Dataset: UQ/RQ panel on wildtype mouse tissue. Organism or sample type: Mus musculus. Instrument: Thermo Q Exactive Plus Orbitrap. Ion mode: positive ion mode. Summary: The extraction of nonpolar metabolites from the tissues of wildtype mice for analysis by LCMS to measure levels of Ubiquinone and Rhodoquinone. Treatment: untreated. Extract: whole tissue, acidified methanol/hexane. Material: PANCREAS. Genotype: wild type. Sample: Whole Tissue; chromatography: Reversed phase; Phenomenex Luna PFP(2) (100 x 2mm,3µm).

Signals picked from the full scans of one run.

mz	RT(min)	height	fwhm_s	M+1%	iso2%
677.473	8.29	1.7e4	1	-	-
863.624	8.29	2.1e4	4	-	-
775.573	8.29	2.0e4	33	-	-
836.582	8.29	1.8e4	12	-	-
881.657	8.29	1.6e4	6	-	-
858.667	8.29	1.5e4	4	52	-
909.686	8.30	2.4e4	2	-	-
936.709	8.30	1.6e4	4	-	-
642.514	8.30	1.6e4	6	-	-
744.567	8.30	1.5e4	3	-	-
918.710	8.30	1.5e4	14	-	-
732.553	8.30	1.6e4	6	-	-
621.440	8.31	2.5e4	8	-	-
924.778	8.31	1.8e4	3	-	-
871.717	8.31	1.6e4	2	-	-
938.733	8.31	1.6e4	7	-	-
611.604	8.31	1.5e4	7	-	-
695.489	8.31	1.5e4	4	-	-
835.572	8.31	3.0e4	4	-	-
605.537	8.31	2.0e4	7	-	-
658.513	8.31	1.7e4	10	-	-
631.551	8.31	1.5e4	1	-	-
811.598	8.31	2.1e4	6	-	-
737.558	8.31	1.9e4	2	-	-
933.693	8.31	2.4e4	13	-	-
649.448	8.32	1.6e4	3	-	-
835.579	8.32	1.9e4	2	-	-
757.466	8.33	1.7e4	2	-	-
610.601	8.33	2.6e4	3	-	-
806.567	8.33	1.8e4	6	-	-
757.455	8.33	1.8e4	6	-	-
631.541	8.33	1.7e4	2	-	-
863.620	8.34	1.8e4	5	48	-
610.610	8.34	2.4e4	3	-	-
796.523	8.35	1.9e4	12	-	-
899.754	8.35	4.0e4	12	-	-
910.668	8.35	1.6e4	1	-	-
883.771	8.35	2.3e4	7	-	-
693.472	8.35	1.6e4	2	-	-
789.632	8.36	1.5e4	1	-	-
774.447	8.36	2.2e4	6	-	-
909.671	8.36	2.7e4	2	-	-
900.762	8.36	2.1e4	11	-	-
631.549	8.36	1.8e4	10	-	-
898.753	8.36	1.6e4	7	-	-
819.601	8.37	1.9e4	5	59	-
605.420	8.37	1.9e4	1	-	-
818.453	8.37	1.5e4	1	-	-
907.670	8.37	2.7e4	10	-	-
937.730	8.37	2.4e4	2	-	-
835.579	8.37	2.0e4	2	-	-
910.681	8.37	1.9e4	1	-	-
626.398	8.37	1.8e4	27	-	-
882.665	8.37	1.7e4	6	-	-
908.685	8.37	1.7e4	2	-	-
757.455	8.37	1.6e4	3	36	-
792.561	8.37	1.6e4	2	-	-
871.725	8.37	1.6e4	4	-	-
881.655	8.37	1.5e4	2	-	-
744.572	8.38	1.5e4	4	-	-
688.523	8.38	2.1e4	93	-	-
923.777	8.40	2.0e4	7	-	-
774.434	8.40	1.9e4	3	-	-
748.542	8.40	1.5e4	13	-	-
835.572	8.40	2.1e4	2	-	-
695.491	8.40	1.6e4	8	-	-
765.525	8.40	1.6e4	16	-	-
910.692	8.40	1.9e4	4	-	-
869.709	8.40	2.7e4	3	49	-
727.461	8.41	1.6e4	20	-	-
738.505	8.41	1.8e4	13	-	-
632.641	8.42	1.8e4	2	-	-
614.491	8.42	1.7e4	12	-	-
716.555	8.42	1.7e4	5	-	-
835.581	8.43	1.8e4	1	76	-
922.745	8.43	1.8e4	3	-	-
906.863	8.44	1.6e4	2	-	-
621.442	8.46	2.3e4	3	-	-
635.464	8.46	1.9e4	28	-	-
649.450	8.46	1.6e4	3	63	-
672.530	8.46	2.3e4	103	-	-
621.439	8.46	2.5e4	21	-	-
898.753	8.46	1.6e4	1	-	-
883.653	8.46	1.6e4	2	-	-
868.704	8.46	1.5e4	15	-	-
638.605	8.47	2.1e4	3	-	-
661.500	8.47	1.5e4	2	35	-
649.443	8.47	1.8e4	8	-	-
610.612	8.48	2.8e4	8	-	-
723.509	8.48	2.0e4	56	-	-
789.633	8.48	1.7e4	2	-	-
811.598	8.49	2.5e4	14	-	-
642.512	8.49	1.8e4	13	-	-
881.656	8.49	1.8e4	3	-	-
687.390	8.50	1.8e4	2	-	-
923.752	8.51	1.6e4	2	71	-
638.615	8.51	1.7e4	1	61	-
835.573	8.51	2.6e4	21	60	-
774.446	8.51	2.5e4	2	40	-
819.600	8.51	2.0e4	6	-	-
905.641	8.51	1.8e4	4	-	-
908.682	8.51	1.7e4	15	-	-
880.620	8.51	1.7e4	5	-	-
818.450	8.51	1.6e4	2	-	-
883.667	8.51	2.7e4	5	-	-
891.690	8.51	2.3e4	9	-	-
863.622	8.51	1.9e4	16	-	-
939.738	8.52	1.6e4	3	59	-
619.431	8.52	1.5e4	12	-	-
774.434	8.52	2.0e4	9	-	-
922.749	8.52	2.0e4	5	-	-
732.554	8.52	1.6e4	10	-	-
871.718	8.52	1.6e4	4	-	-
693.471	8.52	1.5e4	4	-	-
744.569	8.53	2.1e4	21	-	-
638.615	8.53	1.6e4	1	-	-
677.483	8.53	1.5e4	2	-	-
738.501	8.54	1.5e4	1	45	-
819.591	8.54	1.8e4	2	-	-
923.778	8.55	2.0e4	7	-	-
687.401	8.55	1.5e4	3	-	-
886.702	8.56	1.7e4	11	-	-
631.551	8.56	1.6e4	2	-	-
753.510	8.56	1.6e4	3	-	-
785.588	8.57	2.1e4	28	-	-
892.691	8.57	1.6e4	6	-	-
936.712	8.57	1.6e4	7	-	-
732.548	8.57	1.5e4	7	-	-
643.369	8.57	1.5e4	15	-	-
631.549	8.58	1.8e4	4	-	-
907.672	8.58	3.4e4	15	-	-
649.443	8.58	2.1e4	19	-	-
638.607	8.58	2.0e4	2	-	-
757.455	8.58	1.8e4	12	-	-
898.748	8.58	1.7e4	10	-	-
614.489	8.58	1.6e4	9	-	-
939.733	8.58	1.6e4	2	75	-
716.552	8.58	1.6e4	26	-	-
626.404	8.58	1.5e4	1	-	-
661.501	8.58	1.5e4	9	-	-
917.718	8.58	1.8e4	1	90	-
658.513	8.59	1.6e4	7	-	-
642.510	8.59	1.9e4	5	-	-
658.509	8.59	1.5e4	6	65	-
702.535	8.59	1.7e4	21	-	-
631.540	8.61	1.6e4	2	-	-
616.465	8.61	2.1e4	104	-	-
638.616	8.61	2.0e4	3	-	-
677.480	8.62	1.7e4	7	-	-
738.508	8.62	1.9e4	13	-	-
638.603	8.63	1.8e4	2	-	-
614.491	8.63	1.7e4	9	-	-
635.457	8.63	2.0e4	2	-	-
610.613	8.63	3.1e4	7	36	-
879.606	8.64	2.5e4	26	-	-
891.693	8.64	2.3e4	13	-	-
818.454	8.64	2.1e4	3	-	-
861.491	8.64	1.9e4	8	-	-
757.457	8.65	1.5e4	5	-	-
936.717	8.66	1.6e4	1	-	-
642.508	8.66	1.6e4	2	-	-
686.404	8.66	4.1e4	24	-	-
910.699	8.66	2.7e4	8	-	-
933.693	8.66	2.5e4	12	-	-
939.742	8.66	1.7e4	9	-	-
631.543	8.66	1.7e4	2	-	-
730.563	8.66	1.6e4	18	-	-
881.638	8.67	1.7e4	2	-	-
868.697	8.67	1.6e4	1	-	-
898.744	8.67	1.6e4	5	-	-
870.724	8.67	1.6e4	2	-	-
748.541	8.67	1.6e4	9	-	-
658.516	8.67	1.5e4	1	-	-
922.743	8.67	2.4e4	8	-	-
638.616	8.68	2.0e4	1	-	-
933.686	8.68	1.7e4	4	-	-
605.417	8.68	1.9e4	21	-	-
753.516	8.68	1.8e4	6	-	-
789.633	8.68	1.7e4	2	-	-
732.552	8.68	1.7e4	4	-	-
626.400	8.68	1.6e4	10	-	-
923.779	8.69	1.9e4	4	-	-
949.654	8.69	1.6e4	5	-	-
639.420	8.70	1.5e4	3	-	-
631.549	8.70	1.7e4	1	-	-
770.595	8.70	1.5e4	2	-	-
677.477	8.71	1.6e4	5	-	-
818.456	8.71	1.6e4	2	-	-
757.456	8.71	1.5e4	2	-	-
912.719	8.71	1.8e4	3	-	-
723.516	8.71	1.8e4	1	-	-
688.528	8.72	1.7e4	2	-	-
883.672	8.72	1.8e4	1	-	-
923.776	8.74	2.3e4	3	-	-
640.590	8.74	1.8e4	81	-	-
738.513	8.74	1.7e4	2	-	-
818.473	8.74	1.6e4	3	-	-
610.611	8.74	3.2e4	10	-	-
796.523	8.75	1.7e4	16	-	-
750.525	8.75	2.0e4	23	-	-
870.717	8.75	1.8e4	4	-	-
907.670	8.77	2.9e4	5	-	-
677.483	8.77	1.6e4	1	-	-
723.504	8.77	1.6e4	1	-	-
723.509	8.78	2.0e4	8	-	-
658.511	8.78	1.5e4	6	66	-
785.588	8.78	1.9e4	8	-	-
836.578	8.78	1.8e4	4	68	-
881.658	8.78	1.7e4	3	-	-
892.694	8.78	1.6e4	24	-	-
863.622	8.78	2.0e4	4	56	-
774.434	8.78	1.9e4	4	51	-
643.368	8.78	1.8e4	14	-	-
936.717	8.78	1.5e4	10	-	-
910.702	8.79	2.6e4	35	-	-
908.682	8.79	1.9e4	14	-	-
818.450	8.79	1.7e4	1	-	-
886.700	8.79	1.5e4	7	-	-
753.514	8.79	1.5e4	2	-	-
635.465	8.79	1.9e4	6	-	-
732.552	8.79	1.7e4	5	-	-
885.697	8.80	2.5e4	29	-	-
898.752	8.80	1.8e4	12	-	-
631.541	8.80	1.7e4	1	-	-
871.728	8.80	1.6e4	2	-	-
744.572	8.80	1.5e4	2	-	-
738.505	8.80	1.9e4	5	47	-
723.504	8.81	1.7e4	1	-	-
774.446	8.82	2.8e4	2	-	-
610.604	8.82	2.4e4	1	-	-
917.709	8.82	2.3e4	7	-	-
819.600	8.82	2.0e4	22	-	-
905.641	8.82	1.8e4	4	-	-
775.569	8.82	1.7e4	2	-	-
610.612	8.84	2.4e4	1	-	-
935.719	8.85	2.8e4	64	58	-
920.722	8.85	2.1e4	14	-	-
638.603	8.85	1.7e4	4	-	-
939.746	8.85	1.6e4	9	-	-
753.514	8.85	1.6e4	4	-	-
610.612	8.85	3.3e4	28	-	-
912.721	8.85	2.4e4	7	-	-
796.523	8.85	1.8e4	12	-	-
775.573	8.85	1.7e4	4	-	-
915.706	8.85	1.6e4	4	-	-
731.423	8.86	1.6e4	19	-	-
894.716	8.86	3.0e4	93	-	-
774.433	8.86	2.1e4	5	-	-
757.453	8.86	1.7e4	6	-	-
869.713	8.87	3.1e4	41	58	64
891.692	8.87	2.5e4	7	-	-
913.724	8.87	2.4e4	28	56	-
884.690	8.87	2.4e4	7	-	-
922.746	8.87	2.2e4	13	-	-
923.776	8.87	2.1e4	3	77	-
863.623	8.87	2.0e4	6	-	-
868.705	8.87	1.7e4	18	-	-
818.453	8.87	1.6e4	1	-	-
677.472	8.87	1.6e4	1	-	-
621.438	8.87	2.5e4	20	30	-
807.569	8.89	1.6e4	5	-	-
660.493	8.90	1.6e4	31	-	-
638.616	8.90	1.7e4	2	-	-
738.507	8.90	1.8e4	5	-	-
614.491	8.91	2.2e4	2	-	-
774.447	8.91	2.1e4	4	-	-
792.554	8.91	1.7e4	1	-	-
638.614	8.92	1.7e4	1	42	-
732.548	8.93	1.7e4	1	-	-
631.544	8.93	1.8e4	4	-	-
753.517	8.93	1.6e4	7	-	-
716.552	8.93	1.6e4	10	-	-
737.552	8.93	2.5e4	32	-	-
679.477	8.95	1.9e4	2	-	-
614.492	8.95	1.6e4	3	-	-
886.704	8.95	1.7e4	5	-	-
836.581	8.96	1.6e4	4	71	-
677.481	8.96	1.6e4	7	-	-
757.459	8.96	1.6e4	6	-	-
649.445	8.96	1.9e4	3	-	-
937.733	8.96	1.9e4	2	-	-
774.434	8.96	1.8e4	3	-	-
885.696	8.97	2.4e4	6	-	-
923.777	8.97	2.0e4	6	-	-
881.640	8.97	1.6e4	1	-	-
631.552	8.97	1.7e4	2	-	-
748.542	8.98	1.6e4	7	-	-
806.566	8.99	2.2e4	43	-	-
631.542	8.99	1.8e4	3	-	-
639.409	8.99	1.7e4	3	-	-
774.433	9.00	1.9e4	2	-	-
732.553	9.00	1.6e4	8	-	-
693.470	9.00	1.5e4	5	-	-
811.599	9.00	2.7e4	58	-	-
898.754	9.00	2.0e4	9	-	-
649.438	9.01	2.0e4	4	-	-
635.463	9.01	1.8e4	12	-	-
764.522	9.01	2.6e4	91	-	-
738.515	9.01	1.9e4	2	-	-
863.621	9.01	1.8e4	7	-	-
913.719	9.02	2.2e4	6	-	-
905.642	9.02	1.8e4	5	-	-
868.703	9.02	1.7e4	9	-	-
658.508	9.02	1.6e4	3	-	-
939.740	9.03	1.7e4	3	54	52
908.682	9.03	1.6e4	9	-	-
635.470	9.04	1.6e4	1	-	-
761.596	9.04	2.3e4	80	-	-
765.524	9.05	2.0e4	45	-	-
921.742	9.06	4.3e4	47	-	-
920.724	9.06	2.2e4	41	-	-
631.545	9.06	2.1e4	2	37	-
693.465	9.06	1.7e4	3	-	-
871.710	9.06	1.7e4	2	-	-
701.411	9.06	1.5e4	3	-	-
898.746	9.06	1.5e4	3	-	-
867.701	9.06	2.7e4	75	-	-
891.692	9.06	2.4e4	35	73	-
643.369	9.06	1.9e4	3	-	-
732.559	9.06	1.6e4	1	-	-
635.462	9.07	1.7e4	3	-	-
836.587	9.07	1.5e4	6	-	-
806.574	9.07	2.1e4	1	-	-
796.522	9.07	2.0e4	3	-	-
738.506	9.07	1.9e4	11	-	-
939.741	9.07	1.5e4	4	-	-
752.516	9.07	3.1e4	72	-	-
917.710	9.08	2.5e4	19	-	-
922.746	9.08	2.4e4	14	-	-
748.541	9.09	1.5e4	7	-	-
732.558	9.10	1.5e4	1	-	-
649.448	9.11	1.5e4	2	-	-
666.638	9.12	1.6e4	36	-	-
907.670	9.12	3.3e4	7	53	-
631.542	9.12	2.2e4	10	-	-
871.730	9.12	1.6e4	3	-	-
792.558	9.12	1.5e4	10	-	-
880.614	9.12	1.5e4	1	-	-
818.475	9.12	1.5e4	3	-	-
909.696	9.13	4.3e4	64	-	-
686.404	9.13	4.3e4	31	-	-
835.573	9.13	3.0e4	39	57	-
913.723	9.13	2.7e4	17	34	-
819.601	9.13	1.9e4	2	-	-
775.572	9.13	1.9e4	45	-	-
693.460	9.13	1.8e4	3	-	-
677.477	9.13	1.7e4	6	-	-
670.423	9.13	1.6e4	33	-	-
863.623	9.13	2.0e4	10	-	-
699.405	9.13	1.7e4	6	31	-
801.608	9.13	1.6e4	3	-	-
757.460	9.13	1.5e4	3	-	-
939.740	9.13	1.5e4	12	-	-
774.434	9.13	2.3e4	9	-	-
731.408	9.13	1.7e4	1	-	-
774.448	9.13	2.6e4	8	-	-
761.594	9.13	2.3e4	4	-	-
626.396	9.13	1.6e4	5	-	-
883.680	9.14	3.0e4	59	-	-
869.713	9.14	2.8e4	36	66	-
896.730	9.14	3.5e4	65	-	-
861.492	9.14	2.1e4	6	-	-
605.417	9.14	1.9e4	42	-	-
658.512	9.14	1.7e4	6	-	-
727.462	9.14	1.7e4	7	-	-
642.508	9.14	1.5e4	7	-	-
744.568	9.14	1.8e4	29	-	-
898.754	9.14	1.6e4	5	-	-
621.440	9.14	2.4e4	11	-	-
738.517	9.14	1.6e4	2	-	-
702.537	9.15	1.5e4	24	-	-
951.670	9.15	1.7e4	4	-	-
638.617	9.16	1.6e4	2	-	-
870.711	9.16	1.5e4	3	-	-
649.446	9.16	1.9e4	1	-	-
923.777	9.17	2.1e4	4	-	-
621.434	9.18	2.3e4	1	-	-
723.509	9.18	2.1e4	28	-	-
614.488	9.18	1.6e4	12	-	-
753.517	9.18	1.5e4	4	-	-
865.677	9.18	1.6e4	8	-	-
635.462	9.19	1.9e4	11	-	-
638.607	9.19	1.6e4	2	-	-
677.473	9.19	1.7e4	4	-	-
693.462	9.19	1.7e4	1	-	-
868.707	9.19	1.7e4	5	-	-
767.534	9.19	1.7e4	16	-	-
858.669	9.19	1.7e4	5	-	-
833.566	9.19	1.6e4	1	-	-
732.552	9.20	1.5e4	12	-	-
774.445	9.20	1.9e4	1	-	-
917.706	9.20	2.3e4	3	-	-
738.508	9.20	2.0e4	5	-	-
938.731	9.20	1.6e4	21	-	-
836.586	9.21	1.6e4	7	-	-
907.670	9.23	3.0e4	11	57	-
774.444	9.23	2.1e4	1	-	-
757.452	9.23	1.7e4	1	-	-
882.668	9.23	1.6e4	4	-	-
863.631	9.23	1.5e4	2	-	-
